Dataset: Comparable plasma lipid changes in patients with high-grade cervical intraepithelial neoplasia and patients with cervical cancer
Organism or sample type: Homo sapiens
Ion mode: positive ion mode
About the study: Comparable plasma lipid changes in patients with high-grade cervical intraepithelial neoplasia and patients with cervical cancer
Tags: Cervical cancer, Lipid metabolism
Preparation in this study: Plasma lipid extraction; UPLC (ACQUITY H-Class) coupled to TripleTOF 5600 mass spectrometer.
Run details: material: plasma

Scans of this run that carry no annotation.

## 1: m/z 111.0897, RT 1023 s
55.0562:49 68.0507:152 68.0577:49 69.0685:98 70.0643:49 70.0773:49 81.0450:49 82.0670:49 83.0581:152 83.0826:49 84.0487:49 96.0651:49 111.0888:999

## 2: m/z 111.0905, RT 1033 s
55.0573:112 68.0484:36 68.0543:72 69.0439:36 69.0533:36 69.0709:112 69.0756:72 69.0815:36 70.0643:72 79.0403:36 82.9513:36 83.0556:112 83.1136:36 96.0693:36 96.0817:36 109.0389:36 111.0889:554 111.0919:999

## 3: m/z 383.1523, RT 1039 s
104.9906:98 301.1333:602 301.1407:999 301.1455:749 301.2068:152 325.0619:152 383.1516:201

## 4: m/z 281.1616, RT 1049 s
149.0201:348 150.0204:201 150.0308:250 151.0206:152 151.0293:602 205.0848:98 206.0917:152 207.0888:299 207.0928:299 239.1470:152 281.1653:999

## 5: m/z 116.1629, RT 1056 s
72.0846:53 74.0982:999 88.1123:23

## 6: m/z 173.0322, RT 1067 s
114.9793:357 114.9853:464 131.0844:553 132.0113:357 156.0093:357 173.0316:999 173.0353:821

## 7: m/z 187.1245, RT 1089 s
60.0842:44 88.0183:89 104.9893:89 145.0948:182 145.1000:182 187.1241:999

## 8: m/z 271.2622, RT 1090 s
57.0801:54 226.9887:109 253.2156:109 271.2584:999 271.2630:668

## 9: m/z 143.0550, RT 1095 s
59.0622:328 82.9989:508 84.0798:672 101.0071:508 101.1037:328 101.1080:999 101.1151:508 102.0920:328 143.0559:328

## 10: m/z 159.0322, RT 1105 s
54.9861:93 98.9699:331 98.9742:999 98.9770:523 159.0291:285 159.0345:145

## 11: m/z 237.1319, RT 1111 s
195.0350:350 195.1139:350 219.1743:150 219.1994:150 237.1339:999

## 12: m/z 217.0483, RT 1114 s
59.0665:98 98.9741:196 155.0647:304 158.0062:598 158.0115:999 217.0460:401 217.0522:450

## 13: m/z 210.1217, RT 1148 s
59.0633:333 82.0684:333 126.0621:333 126.0748:333 152.0482:333 168.0791:666 168.1121:999 193.1415:333 193.1612:333 210.1228:999

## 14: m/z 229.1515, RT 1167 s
128.9543:799 146.9158:599 187.1407:599 187.9417:799 187.9475:999
